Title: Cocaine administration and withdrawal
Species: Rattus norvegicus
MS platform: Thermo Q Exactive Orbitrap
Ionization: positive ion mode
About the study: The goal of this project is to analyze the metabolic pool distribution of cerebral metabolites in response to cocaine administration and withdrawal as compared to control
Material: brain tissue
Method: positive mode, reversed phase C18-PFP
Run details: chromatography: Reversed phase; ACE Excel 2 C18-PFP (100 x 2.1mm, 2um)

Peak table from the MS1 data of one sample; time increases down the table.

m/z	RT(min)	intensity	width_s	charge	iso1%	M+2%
948.1	4.85	1.5e5	3	-	-	-
906.8	4.87	1.3e5	5	1	55	-
803.5	4.87	1.5e5	2	-	-	-
878.6	4.87	1.4e5	2	1	52	-
225.3	4.88	5.3e5	2	1	14	-
198.8	4.90	1.6e5	12	-	-	-
95.6	4.91	1.9e5	5	-	-	-
374.9	4.93	1.4e5	2	-	-	-
209.2	4.97	7.0e5	2	1	14	-
468.1	4.99	4.0e5	2	1	23	-
473.4	4.99	1.6e5	2	1	22	-
90.1	5.05	2.0e5	166	-	-	-
164.9	5.07	1.4e5	25	-	-	-
234.0	5.07	1.3e5	3	-	-	-
288.3	5.08	1.6e5	3	-	-	-
217.0	5.08	1.5e5	2	1	19	-
306.2	5.08	6.6e6	2	1	17	3
289.0	5.08	1.5e6	2	1	16	3
311.3	5.08	7.2e5	2	1	19	-
145.1	5.08	1.9e5	2	-	-	-
341.9	5.11	4.5e5	1	1	19	-
540.2	5.11	3.8e5	2	1	29	8
325.0	5.11	1.9e5	2	-	-	-
246.1	5.14	1.7e5	2	1	25	-
260.1	5.15	1.6e5	2	1	26	-
196.8	5.15	1.4e5	18	-	-	-
324.4	5.16	2.0e6	2	1	20	4
323.4	5.16	3.4e5	2	-	-	-
346.3	5.16	1.9e5	2	1	34	-
332.1	5.19	2.8e5	2	1	22	-
337.3	5.19	2.1e5	2	1	20	-
612.2	5.19	2.1e5	2	1	46	16
198.8	5.21	2.3e5	17	-	-	-
284.1	5.24	1.6e5	2	1	31	21
96.1	5.24	1.3e5	2	-	-	-
301.3	5.25	1.6e5	3	-	-	-
378.2	5.26	1.6e7	2	1	20	3
361.1	5.26	5.2e6	2	1	19	3
383.4	5.26	2.3e6	2	1	19	3
329.9	5.26	3.6e5	2	1	17	-
335.2	5.26	1.5e5	2	-	-	-
313.1	5.26	1.4e5	2	-	-	-
289.1	5.26	1.4e5	2	-	-	-
461.3	5.26	1.3e5	2	1	23	-
334.1	5.27	1.7e5	2	-	-	-
279.1	5.28	3.4e5	3	1	18	-
272.0	5.28	1.6e5	2	-	-	-
87.1	5.30	4.6e5	41	-	-	-
290.1	5.33	2.0e5	3	1	27	-
206.2	5.34	1.4e5	2	-	-	-
550.7	5.34	1.3e5	1	1	44	17
304.0	5.36	1.5e5	2	1	20	-
433.2	5.38	6.5e6	2	1	23	4
492.1	5.38	2.2e5	2	1	40	-
236.4	5.38	1.9e5	2	1	24	-
244.1	5.38	1.4e5	2	-	-	-
254.0	5.38	1.4e5	2	-	-	-
450.2	5.39	1.8e7	2	1	23	5
455.4	5.39	4.1e6	2	1	26	4
453.2	5.39	1.5e5	3	-	-	-
494.4	5.43	1.4e5	2	1	35	-
502.3	5.46	1.5e5	2	1	36	-
186.1	5.46	1.3e5	5	-	-	-
394.2	5.47	3.1e5	2	1	22	-
478.3	5.47	1.9e5	2	1	34	-
520.5	5.47	1.7e5	2	-	-	-
399.3	5.47	1.4e5	2	1	32	-
522.3	5.48	1.6e7	2	1	28	6
527.5	5.48	4.4e6	2	1	31	5
505.1	5.48	4.2e6	2	1	26	5
564.1	5.48	2.2e5	2	1	39	29
281.3	5.48	2.1e5	2	-	-	-
280.2	5.48	1.5e5	2	-	-	-
272.3	5.48	1.4e5	2	-	-	-
370.2	5.50	2.9e5	2	1	21	-
346.2	5.53	2.6e5	2	1	26	8
642.3	5.53	1.3e5	3	1	41	22
663.6	5.53	1.3e5	3	-	-	-
496.4	5.54	1.3e5	2	1	31	17
396.2	5.56	5.7e5	2	1	25	7
401.4	5.56	2.2e5	2	1	25	-
576.6	5.57	2.8e5	2	-	-	-
594.3	5.57	1.1e7	2	1	29	7
599.5	5.57	2.6e6	2	1	33	8
577.2	5.57	1.7e6	2	1	35	9
480.3	5.57	3.0e5	2	1	31	9
320.2	5.57	1.5e5	2	1	25	-
502.4	5.57	1.3e5	2	-	-	-
636.2	5.57	1.3e5	2	1	48	-
372.2	5.58	6.8e5	2	1	21	5
377.4	5.59	2.1e5	2	-	-	-
671.6	5.66	1.9e6	2	1	42	10
666.3	5.67	5.7e6	2	1	38	9
649.2	5.67	6.9e5	2	1	34	10
348.2	5.68	3.1e5	2	1	29	-
353.4	5.68	1.6e5	2	1	38	-
322.2	5.68	1.6e5	2	1	24	8
374.1	5.71	1.3e6	2	1	23	6
734.7	5.71	4.9e5	2	1	23	-
379.4	5.71	4.2e5	2	1	25	-
357.2	5.71	1.8e5	2	1	29	-
348.2	5.73	1.6e5	2	-	-	-
664.1	5.74	2.5e5	18	-	-	-
161.0	5.74	2.0e5	29	-	-	-
738.4	5.76	1.3e6	2	1	40	12
378.4	5.76	4.6e5	2	-	-	-
743.7	5.76	3.0e5	2	1	46	11
380.7	5.76	1.7e5	2	1	31	7
665.2	5.85	1.4e5	17	-	-	-
896.5	5.85	1.3e5	15	1	72	-
369.4	5.86	1.4e5	5	-	-	-
810.5	5.86	2.1e5	2	1	57	18
414.3	5.86	1.5e5	2	-	-	-
870.5	5.87	2.0e5	23	-	-	-
391.1	5.89	2.1e5	2	1	20	-
413.4	5.89	1.5e5	2	-	-	-
381.4	5.90	2.3e5	2	1	26	-
388.0	5.90	1.9e5	3	1	22	-
376.1	5.91	6.5e5	2	1	22	-
739.0	5.91	1.8e5	2	1	51	14
198.9	5.95	2.3e5	4	-	-	-
417.4	5.97	5.2e5	2	1	25	5
394.6	5.97	1.2e6	3	-	-	-
811.0	5.98	8.3e6	2	1	41	12
810.1	5.98	9.9e5	2	-	-	-
454.1	5.98	4.8e5	3	1	23	8
826.2	5.98	1.8e5	3	1	76	20
805.2	5.99	2.7e7	2	-	-	-
395.2	5.99	1.7e7	2	1	24	4
807.9	5.99	1.9e6	3	-	-	-
411.6	5.99	1.4e6	3	-	-	-
620.5	5.99	6.9e5	2	-	-	-
621.5	5.99	5.3e5	2	-	-	-
619.6	5.99	3.6e5	3	-	-	-
410.4	5.99	2.9e5	3	-	-	-
495.5	5.99	2.4e5	2	-	-	-
412.9	5.99	2.1e5	3	1	16	-
817.6	5.99	2.1e5	2	-	-	-
801.6	5.99	1.5e5	2	-	-	-
409.7	5.99	1.5e5	3	-	-	-
820.4	5.99	1.4e5	2	1	72	14
623.5	6.00	3.5e6	2	-	-	-
624.6	6.00	2.9e6	2	1	50	4
802.9	6.00	5.5e5	3	-	-	-
898.9	6.00	2.7e5	2	1	43	-
426.2	6.00	2.2e5	2	-	-	-
900.8	6.00	1.3e5	3	-	-	-
503.2	6.00	3.0e5	2	1	38	-
691.7	6.00	1.6e5	2	-	-	-
507.3	6.00	1.6e5	3	1	38	18
427.2	6.00	1.6e5	2	-	-	-
505.2	6.01	2.1e5	2	-	-	-
204.2	6.03	2.7e5	3	-	-	-
176.1	6.03	2.1e5	3	-	-	-
204.7	6.04	1.6e6	3	1	16	-
172.9	6.04	1.2e6	4	-	-	-
174.9	6.04	7.5e5	3	-	-	-
206.7	6.04	7.3e5	3	-	-	-
328.7	6.04	7.0e5	3	1	30	-
326.7	6.04	5.6e5	3	-	-	-
330.7	6.04	5.5e5	3	1	25	-
208.7	6.04	4.3e5	4	1	9	-
177.0	6.04	4.2e5	4	-	-	-
207.9	6.04	3.4e5	3	-	-	-
161.0	6.04	3.3e5	2	-	-	-
282.6	6.04	3.0e5	7	-	-	-
332.7	6.04	2.6e5	4	1	28	-
256.8	6.04	1.8e5	3	1	14	21
268.7	6.04	1.5e5	15	-	-	-
200.9	6.04	1.5e5	8	-	-	-
288.6	6.04	2.4e5	2	-	-	-
328.1	6.04	1.3e5	3	-	-	-
262.8	6.04	1.3e5	2	1	13	-
369.4	6.13	1.3e5	13	-	-	-
664.1	6.14	2.4e5	12	-	-	-
870.5	6.14	2.0e5	14	1	60	29
896.5	6.14	1.7e5	17	1	61	29
608.3	6.15	1.6e5	15	-	-	-
186.9	6.24	3.1e5	10	-	-	-
181.0	6.26	6.3e5	8	-	-	-
153.1	6.26	1.6e5	5	-	-	-
204.7	6.27	3.9e5	2	-	-	-
165.0	6.27	3.8e5	9	-	-	-
139.1	6.27	2.9e5	6	-	-	-
206.7	6.27	2.2e5	2	-	-	-
212.7	6.27	2.1e5	4	-	-	-
198.8	6.28	3.3e5	19	-	-	-
180.3	6.28	1.8e5	32	-	-	-
95.9	6.29	1.3e5	2	-	-	-
182.0	6.30	3.8e5	5	1	17	11
125.1	6.30	2.1e5	6	1	9	-
196.8	6.30	4.2e5	11	1	21	-
164.2	6.31	1.4e5	13	-	-	-
96.8	6.32	1.4e6	12	1	4	-
194.0	6.32	1.7e5	9	-	-	-
195.8	6.33	1.8e6	9	-	-	-
195.2	6.34	3.1e5	11	-	-	-
95.7	6.38	1.4e5	3	-	-	-
96.2	6.48	1.3e5	3	-	-	-
209.8	6.62	1.8e5	34	-	-	-
